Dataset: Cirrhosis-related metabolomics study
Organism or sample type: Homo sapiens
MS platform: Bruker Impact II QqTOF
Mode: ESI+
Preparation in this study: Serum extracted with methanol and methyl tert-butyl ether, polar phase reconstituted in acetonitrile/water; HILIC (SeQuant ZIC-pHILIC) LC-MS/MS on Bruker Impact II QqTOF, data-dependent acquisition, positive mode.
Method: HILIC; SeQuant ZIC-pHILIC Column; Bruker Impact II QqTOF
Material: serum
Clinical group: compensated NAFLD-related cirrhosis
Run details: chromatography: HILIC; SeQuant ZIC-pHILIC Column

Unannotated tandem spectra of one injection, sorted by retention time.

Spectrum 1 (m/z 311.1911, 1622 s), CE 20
311.1999 999

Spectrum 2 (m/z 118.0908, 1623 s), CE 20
118.0864 999

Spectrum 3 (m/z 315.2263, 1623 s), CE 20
315.2313 999

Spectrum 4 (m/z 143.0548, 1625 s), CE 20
83.0218 999

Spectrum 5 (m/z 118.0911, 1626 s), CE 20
118.0876 999

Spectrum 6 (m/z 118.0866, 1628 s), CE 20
118.0870 999

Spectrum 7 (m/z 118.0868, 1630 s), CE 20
118.0861 999

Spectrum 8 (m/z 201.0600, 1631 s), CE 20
101.0087 951
119.0187 999

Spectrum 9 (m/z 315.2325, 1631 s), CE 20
315.2314 999

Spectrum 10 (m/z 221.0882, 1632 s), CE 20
98.9760 999

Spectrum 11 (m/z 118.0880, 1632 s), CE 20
118.0871 999

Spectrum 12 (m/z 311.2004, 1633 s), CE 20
311.1991 999

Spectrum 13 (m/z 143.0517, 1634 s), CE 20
83.0214 999

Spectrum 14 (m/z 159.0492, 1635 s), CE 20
98.9758 999

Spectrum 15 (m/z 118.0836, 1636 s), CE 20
118.0860 999

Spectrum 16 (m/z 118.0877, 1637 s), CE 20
118.0864 999

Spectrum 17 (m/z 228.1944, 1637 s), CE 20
95.0852 999

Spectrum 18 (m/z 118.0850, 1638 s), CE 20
118.0867 999

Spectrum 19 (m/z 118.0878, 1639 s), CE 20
118.0870 999

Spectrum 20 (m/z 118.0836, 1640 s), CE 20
118.0866 999

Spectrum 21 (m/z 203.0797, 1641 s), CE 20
101.0093 628
119.0190 999

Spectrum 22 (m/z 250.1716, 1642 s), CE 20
250.1784 999

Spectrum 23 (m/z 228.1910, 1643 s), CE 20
67.0543 465
69.0691 366
81.0700 464
83.0853 573
95.0856 999
109.1018 480
175.1489 360

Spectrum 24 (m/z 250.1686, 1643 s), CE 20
250.1779 999

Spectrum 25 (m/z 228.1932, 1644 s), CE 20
67.0542 407
69.0690 405
81.0695 590
83.0856 351
95.0853 999
109.1013 445

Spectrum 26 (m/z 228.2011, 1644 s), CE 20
67.0544 283
69.0700 257
81.0699 332
83.0852 311
95.0861 999
109.1011 487
175.1480 257

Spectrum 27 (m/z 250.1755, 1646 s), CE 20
250.1754 999

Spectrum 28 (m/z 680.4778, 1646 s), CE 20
607.3868 221
663.4506 999
664.4541 497

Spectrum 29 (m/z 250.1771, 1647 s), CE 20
149.0238 510
250.1786 999

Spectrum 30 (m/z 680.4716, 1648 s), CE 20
607.3962 210
663.4531 999
664.4521 498

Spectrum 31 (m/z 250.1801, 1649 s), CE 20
250.1772 999

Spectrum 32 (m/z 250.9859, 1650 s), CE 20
250.1777 999

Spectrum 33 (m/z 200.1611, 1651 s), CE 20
81.0694 725
95.0855 999

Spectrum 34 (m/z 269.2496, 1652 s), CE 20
69.0691 999

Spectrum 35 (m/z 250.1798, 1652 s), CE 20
250.1775 999

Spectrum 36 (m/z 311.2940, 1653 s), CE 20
91.0541 999
297.2771 450

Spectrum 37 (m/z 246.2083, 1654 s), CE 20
246.2058 999

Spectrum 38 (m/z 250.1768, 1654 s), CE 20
250.1778 999

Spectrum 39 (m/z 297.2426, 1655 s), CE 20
69.0698 999

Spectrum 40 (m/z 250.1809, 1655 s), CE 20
149.0239 797
250.1772 999
